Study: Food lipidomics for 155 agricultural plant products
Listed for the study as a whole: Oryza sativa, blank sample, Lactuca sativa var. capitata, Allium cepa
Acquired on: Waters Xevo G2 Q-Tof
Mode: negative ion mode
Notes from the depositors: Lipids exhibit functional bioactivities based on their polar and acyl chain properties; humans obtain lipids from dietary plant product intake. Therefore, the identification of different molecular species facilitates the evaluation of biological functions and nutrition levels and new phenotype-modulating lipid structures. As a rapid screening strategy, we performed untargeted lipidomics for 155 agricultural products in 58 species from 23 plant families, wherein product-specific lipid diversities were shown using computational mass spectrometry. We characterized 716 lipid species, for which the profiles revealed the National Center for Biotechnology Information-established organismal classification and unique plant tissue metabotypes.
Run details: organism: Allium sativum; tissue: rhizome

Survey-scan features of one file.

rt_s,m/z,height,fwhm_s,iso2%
754,139.004,1.1e2,3,-
754,320.714,4.4e2,2,-
754,158.974,3.4e2,3,-
754,134.035,1.6e2,2,-
754,231.935,1.4e2,1,-
755,697.478,2.1e2,2,-
755,100.933,4.4e2,3,-
756,146.966,4.9e2,2,-
756,189.857,1.0e2,2,-
756,695.457,4.6e2,5,-
756,187.937,2.5e2,2,-
757,130.043,3.2e2,1,-
757,320.716,2.8e2,2,-
757,159.071,1.9e2,2,-
757,138.022,1.6e2,1,-
757,146.968,4.7e2,2,-
757,197.811,1.1e2,1,-
757,219.843,3.5e2,4,-
757,158.979,2.7e2,3,-
757,142.882,2.6e2,2,-
757,318.722,1.4e2,3,-
757,107.023,1.2e2,2,-
758,324.714,3.7e2,4,-
759,197.807,1.6e2,2,-
759,320.715,4.0e2,1,-
759,257.818,1.4e2,2,-
760,671.464,4.9e2,2,-
760,142.879,3.0e2,2,-
761,286.759,1.3e2,4,-
761,107.028,1.2e2,2,-
761,100.930,3.0e2,3,-
762,144.881,5.0e2,3,-
762,121.044,1.4e2,6,-
762,318.719,1.4e2,2,-
763,697.478,2.3e2,5,-
763,181.937,1.4e2,2,-
763,320.718,3.7e2,10,-
764,243.897,4.7e2,3,-
764,142.879,2.2e2,4,-
764,107.027,3.5e2,2,-
764,106.040,1.4e2,3,-
764,696.451,1.0e2,2,-
765,695.469,4.4e2,3,-
765,181.941,1.9e2,2,-
765,142.884,3.8e2,2,-
765,123.054,3.8e2,1,-
765,255.819,1.4e2,3,-
766,158.976,2.3e2,2,-
766,162.839,3.5e2,1,-
766,120.057,1.4e2,2,-
766,213.076,1.1e2,2,-
766,695.459,4.6e2,3,-
766,197.810,2.8e2,4,-
766,673.479,1.3e2,4,-
767,110.040,1.6e2,2,-
767,216.886,1.6e2,2,-
768,182.838,1.9e2,3,-
768,231.927,1.8e2,2,-
768,195.809,3.2e2,2,-
768,157.930,2.1e2,2,-
768,187.941,1.7e2,2,-
768,106.038,2.2e2,2,-
768,221.840,3.2e2,2,-
768,261.892,2.8e2,3,-
769,167.882,3.4e2,1,-
769,189.855,2.8e2,3,-
769,148.050,2.2e2,2,-
769,168.888,1.1e2,3,-
769,255.824,2.2e2,2,-
769,245.901,1.3e2,2,-
769,119.024,1.2e2,2,-
770,146.966,4.7e2,2,-
770,218.880,1.2e2,3,-
770,134.035,1.2e2,2,-
770,187.945,1.4e2,3,-
771,243.900,4.8e2,2,-
771,141.867,1.9e2,1,-
771,131.046,2.7e2,1,-
771,672.458,2.6e2,2,-
771,182.839,2.0e2,2,-
771,164.835,1.6e2,4,-
772,189.857,3.2e2,2,-
772,187.857,3.1e2,2,-
772,168.885,1.5e2,2,-
772,697.476,1.4e2,2,-
772,257.820,3.6e2,1,-
772,102.946,2.2e2,1,-
772,146.962,4.2e2,2,-
773,160.839,2.6e2,2,-
773,263.890,1.5e2,2,-
773,318.723,1.6e2,1,-
773,243.899,4.3e2,2,-
774,146.966,3.1e2,2,-
774,216.878,3.8e2,1,-
774,142.881,2.2e2,2,-
775,671.472,4.8e2,3,-
775,697.478,2.6e2,2,-
775,324.715,3.0e2,6,-
775,219.848,3.9e2,3,-
775,324.710,2.9e2,2,-
776,695.458,2.2e2,3,-
776,189.859,4.0e2,2,-
777,191.861,1.6e2,5,-
777,134.866,3.1e2,2,-
777,123.056,1.3e2,1,-
777,144.881,2.5e2,6,-
777,225.930,1.1e2,2,-
777,142.881,1.0e2,2,-
778,141.866,2.1e2,2,-
778,168.886,1.3e2,3,-
778,134.031,1.0e2,3,-
778,164.837,1.6e2,2,-
779,146.968,4.0e2,2,-
779,189.854,2.0e2,2,-
779,671.464,3.6e2,3,-
779,160.840,2.8e2,6,-
779,320.714,3.7e2,3,-
779,142.884,2.8e2,2,-
779,182.921,1.1e2,3,-
780,214.879,1.4e2,2,-
780,187.869,2.2e2,1,-
780,134.036,1.4e2,3,-
780,116.027,1.1e2,4,-
780,120.055,1.0e2,2,-
780,219.839,2.5e2,3,-
781,210.951,2.5e2,2,-
781,188.971,2.3e2,3,-
781,318.721,1.8e2,4,-
781,187.857,3.3e2,2,-
781,132.866,2.1e2,2,-
781,182.834,1.2e2,1,-
782,219.843,4.2e2,3,-
782,180.924,3.1e2,2,-
782,324.713,2.9e2,2,-
782,168.882,2.6e2,1,-
782,221.845,2.0e2,3,-
782,170.874,1.9e2,2,-
782,141.868,1.9e2,2,-
782,182.839,1.6e2,3,-
782,130.962,2.3e2,3,-
782,123.054,2.1e2,4,-
783,320.718,4.1e2,3,-
783,187.861,3.9e2,2,-
783,321.905,1.7e2,2,-
783,189.863,4.0e2,4,-
783,672.469,1.2e2,3,-
784,174.952,3.5e2,2,-
784,168.887,2.5e2,2,-
784,141.868,3.5e2,2,-
784,189.858,3.5e2,5,-
784,182.918,1.4e2,2,-
784,695.477,2.8e2,2,-
785,214.882,3.2e2,1,-
785,134.870,1.9e2,2,-
785,142.884,2.9e2,2,-
785,304.918,2.2e2,2,-
785,144.887,1.6e2,2,-
785,164.836,1.2e2,3,-
786,219.843,2.7e2,1,-
786,221.843,2.4e2,1,-
787,322.717,4.0e2,2,-
787,130.966,2.0e2,2,-
787,141.864,1.9e2,2,-
787,164.839,1.5e2,2,-
787,320.717,3.7e2,2,-
788,219.848,2.7e2,2,-
788,318.719,1.2e2,3,-
788,141.867,3.7e2,2,-
788,188.971,1.5e2,2,-
789,146.967,4.2e2,3,-
789,134.032,1.5e2,2,-
789,216.882,1.2e2,1,-
789,132.869,2.4e2,6,-
789,187.862,4.7e2,6,-
789,106.040,1.3e2,8,-
790,671.456,1.9e2,3,-
790,695.473,1.4e2,2,-
790,102.948,1.0e2,2,-
790,276.740,2.1e2,3,-
790,144.884,1.5e2,1,-
790,121.039,1.3e2,3,-
791,188.972,4.3e2,2,-
791,141.867,2.7e2,2,-
791,180.926,2.3e2,4,-
791,109.042,4.1e2,2,-
791,164.834,1.7e2,3,-
792,124.053,1.2e2,3,-
792,221.843,3.3e2,1,-
792,219.843,2.6e2,4,-
792,178.981,2.0e2,1,-
792,146.970,1.8e2,2,-
792,136.863,1.6e2,2,-
793,174.957,4.4e2,6,-
793,182.922,2.3e2,4,-
793,180.927,3.4e2,2,-
794,221.835,2.0e2,2,-
794,143.867,2.0e2,2,-
794,318.721,2.0e2,2,-
794,168.884,1.6e2,2,-
794,130.966,1.5e2,2,-
